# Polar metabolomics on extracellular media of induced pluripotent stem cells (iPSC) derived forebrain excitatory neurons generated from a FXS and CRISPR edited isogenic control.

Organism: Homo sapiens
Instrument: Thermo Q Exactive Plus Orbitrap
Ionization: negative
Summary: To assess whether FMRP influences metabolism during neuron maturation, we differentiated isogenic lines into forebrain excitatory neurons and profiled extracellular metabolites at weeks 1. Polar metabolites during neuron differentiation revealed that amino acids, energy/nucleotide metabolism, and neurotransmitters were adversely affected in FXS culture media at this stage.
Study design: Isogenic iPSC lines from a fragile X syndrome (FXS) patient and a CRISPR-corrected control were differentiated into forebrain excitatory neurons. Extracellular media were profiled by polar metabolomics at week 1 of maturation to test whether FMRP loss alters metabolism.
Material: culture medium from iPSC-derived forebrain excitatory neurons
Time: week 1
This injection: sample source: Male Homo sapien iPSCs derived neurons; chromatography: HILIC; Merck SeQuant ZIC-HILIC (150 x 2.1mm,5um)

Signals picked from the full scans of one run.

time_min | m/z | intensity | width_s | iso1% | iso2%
1.83 | 106.040 | 1.6e7 | 28 | 5 | -
1.83 | 92.024 | 1.2e6 | 33 | 5 | -
1.83 | 133.051 | 1.1e6 | 30 | - | -
1.83 | 136.051 | 1.1e6 | 33 | - | -
1.86 | 90.008 | 8.5e5 | 49 | - | -
1.88 | 120.056 | 1.5e6 | 32 | - | -
1.88 | 311.169 | 8.3e5 | 10 | 18 | 4
1.88 | 265.148 | 2.6e6 | 9 | 11 | 4
1.88 | 297.153 | 9.6e5 | 9 | 18 | 4
1.98 | 227.201 | 5.2e5 | 12 | 15 | -
1.98 | 374.245 | 8.3e5 | 10 | 26 | -
2.00 | 248.080 | 5.8e5 | 10 | 30 | -
2.01 | 236.096 | 1.6e6 | 7 | 10 | 5
2.02 | 199.170 | 8.8e5 | 11 | 15 | -
2.08 | 420.068 | 3.9e5 | 17 | - | -
2.10 | 469.167 | 6.6e5 | 10 | - | -
2.10 | 87.043 | 4.2e5 | 8 | - | -
2.10 | 104.254 | 3.2e5 | 7 | - | -
2.10 | 468.129 | 4.8e8 | 9 | 21 | 3
2.10 | 468.453 | 6.3e5 | 10 | 22 | -
2.12 | 937.267 | 2.0e7 | 10 | 41 | 12
2.12 | 134.046 | 3.1e6 | 11 | 7 | -
2.12 | 174.980 | 1.2e6 | 8 | - | -
2.12 | 117.033 | 1.1e6 | 10 | - | -
2.12 | 104.143 | 9.0e5 | 8 | - | -
2.12 | 233.561 | 7.3e5 | 10 | - | -
2.12 | 467.812 | 4.5e5 | 9 | - | -
2.12 | 87.041 | 3.8e5 | 8 | - | -
2.12 | 171.138 | 3.2e5 | 14 | - | -
2.12 | 552.113 | 3.4e5 | 16 | - | -
2.14 | 157.122 | 1.6e6 | 10 | 11 | -
2.14 | 467.796 | 4.2e5 | 6 | - | -
2.15 | 499.111 | 1.2e6 | 3 | - | -
2.15 | 500.119 | 1.1e6 | 4 | - | -
2.15 | 484.124 | 3.4e5 | 4 | - | -
2.15 | 482.109 | 3.2e5 | 4 | - | -
2.19 | 106.040 | 1.2e7 | 10 | - | -
2.19 | 107.035 | 6.0e6 | 6 | - | -
2.19 | 87.044 | 1.5e6 | 11 | - | -
2.21 | 132.056 | 2.8e6 | 6 | - | -
